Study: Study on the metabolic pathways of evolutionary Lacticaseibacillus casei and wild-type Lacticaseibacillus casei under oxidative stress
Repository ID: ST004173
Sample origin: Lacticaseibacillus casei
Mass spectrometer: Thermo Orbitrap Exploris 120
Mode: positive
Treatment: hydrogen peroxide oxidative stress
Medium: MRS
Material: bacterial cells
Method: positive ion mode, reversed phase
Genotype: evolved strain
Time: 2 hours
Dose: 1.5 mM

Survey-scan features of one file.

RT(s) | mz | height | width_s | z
39 | 277.151 | 2.5e6 | 2 | -
39 | 312.129 | 2.3e6 | 2 | -
39 | 140.011 | 2.2e6 | 3 | -
39 | 100.988 | 2.0e6 | 3 | -
39 | 101.071 | 1.9e6 | 2 | -
39 | 306.049 | 1.0e7 | 2 | 1
39 | 309.129 | 7.9e6 | 4 | -
39 | 292.114 | 7.4e6 | 3 | 1
39 | 136.043 | 6.4e6 | 2 | -
39 | 279.048 | 5.1e6 | 2 | -
39 | 416.226 | 3.8e6 | 2 | -
39 | 360.150 | 3.3e6 | 3 | -
39 | 377.130 | 3.1e6 | 3 | -
39 | 97.028 | 2.5e6 | 4 | -
39 | 161.092 | 2.3e6 | 3 | -
39 | 146.118 | 2.3e6 | 2 | -
39 | 184.064 | 2.2e6 | 2 | -
39 | 448.167 | 2.1e6 | 4 | -
40 | 381.079 | 1.4e7 | 2 | 1
40 | 219.098 | 1.1e7 | 2 | 1
40 | 145.050 | 6.1e6 | 4 | -
40 | 524.165 | 3.5e6 | 1 | -
40 | 144.066 | 3.1e6 | 4 | -
40 | 429.936 | 2.4e6 | 3 | -
40 | 323.144 | 2.0e6 | 3 | -
40 | 319.125 | 1.9e6 | 4 | -
40 | 329.157 | 1.2e7 | 2 | -
40 | 249.108 | 9.7e6 | 2 | 1
40 | 344.101 | 8.5e6 | 2 | 1
40 | 191.103 | 7.1e6 | 2 | -
40 | 356.076 | 4.1e6 | 4 | -
40 | 380.677 | 3.4e6 | 2 | -
40 | 332.156 | 3.0e6 | 2 | -
40 | 349.135 | 2.5e6 | 4 | -
40 | 527.913 | 2.3e6 | 3 | -
40 | 204.030 | 2.2e6 | 2 | -
40 | 255.145 | 6.3e6 | 2 | -
40 | 233.063 | 4.9e6 | 3 | -
40 | 134.118 | 4.8e6 | 2 | -
40 | 231.098 | 4.0e6 | 2 | -
40 | 127.039 | 3.6e6 | 4 | -
40 | 234.108 | 3.2e6 | 5 | -
40 | 198.087 | 2.5e6 | 2 | -
40 | 155.592 | 2.0e6 | 1 | -
40 | 259.093 | 1.9e6 | 2 | -
40 | 277.103 | 5.5e6 | 2 | -
40 | 263.087 | 5.3e6 | 3 | -
40 | 126.066 | 2.9e6 | 2 | -
40 | 145.061 | 2.8e6 | 2 | -
40 | 285.167 | 2.0e6 | 2 | -
40 | 206.152 | 2.0e6 | 3 | -
41 | 272.135 | 7.1e6 | 2 | -
41 | 498.231 | 4.2e6 | 2 | 3
41 | 131.118 | 3.3e6 | 2 | -
41 | 373.925 | 3.1e6 | 1 | -
41 | 74.096 | 3.1e6 | 1 | -
41 | 339.127 | 2.5e6 | 1 | -
41 | 291.907 | 1.9e6 | 2 | -
41 | 100.076 | 1.2e7 | 6 | -
41 | 260.197 | 1.2e7 | 3 | 1
41 | 319.161 | 9.1e6 | 3 | 1
41 | 263.106 | 7.5e6 | 2 | -
41 | 101.060 | 3.3e6 | 1 | -
41 | 216.098 | 2.9e6 | 2 | -
41 | 298.101 | 2.3e6 | 1 | -
41 | 366.667 | 2.1e6 | 1 | -
41 | 361.208 | 1.9e6 | 3 | -
41 | 130.602 | 1.4e7 | 2 | -
41 | 147.113 | 1.3e7 | 7 | -
41 | 112.051 | 1.3e7 | 1 | -
41 | 375.151 | 1.3e7 | 1 | -
41 | 100.592 | 1.1e7 | 1 | -
41 | 269.161 | 1.1e7 | 2 | 1
41 | 275.135 | 1.1e7 | 2 | 1
41 | 416.196 | 1.0e7 | 2 | 2
41 | 238.618 | 1.0e7 | 1 | -
41 | 400.230 | 9.9e6 | 2 | 1
41 | 135.084 | 9.7e6 | 2 | -
41 | 318.130 | 8.5e6 | 1 | -
41 | 209.092 | 6.3e6 | 1 | -
41 | 408.234 | 5.6e6 | 2 | -
41 | 232.129 | 5.6e6 | 2 | -
41 | 306.130 | 5.5e6 | 2 | -
41 | 329.193 | 5.2e6 | 2 | -
41 | 305.146 | 3.7e6 | 2 | -
41 | 476.229 | 3.5e6 | 1 | -
41 | 278.135 | 3.3e6 | 3 | -
41 | 204.087 | 3.0e6 | 5 | -
41 | 254.087 | 2.8e6 | 2 | -
41 | 301.649 | 2.4e6 | 1 | -
41 | 320.109 | 2.1e6 | 2 | -
41 | 195.616 | 2.1e6 | 1 | -
41 | 388.662 | 1.9e6 | 1 | 2
42 | 242.150 | 1.4e7 | 2 | -
42 | 436.715 | 1.4e7 | 1 | 2
42 | 363.151 | 8.4e6 | 2 | 1
42 | 212.105 | 8.2e6 | 1 | -
42 | 128.071 | 7.5e6 | 1 | -
42 | 248.124 | 6.7e6 | 3 | -
42 | 310.154 | 6.5e6 | 1 | 3
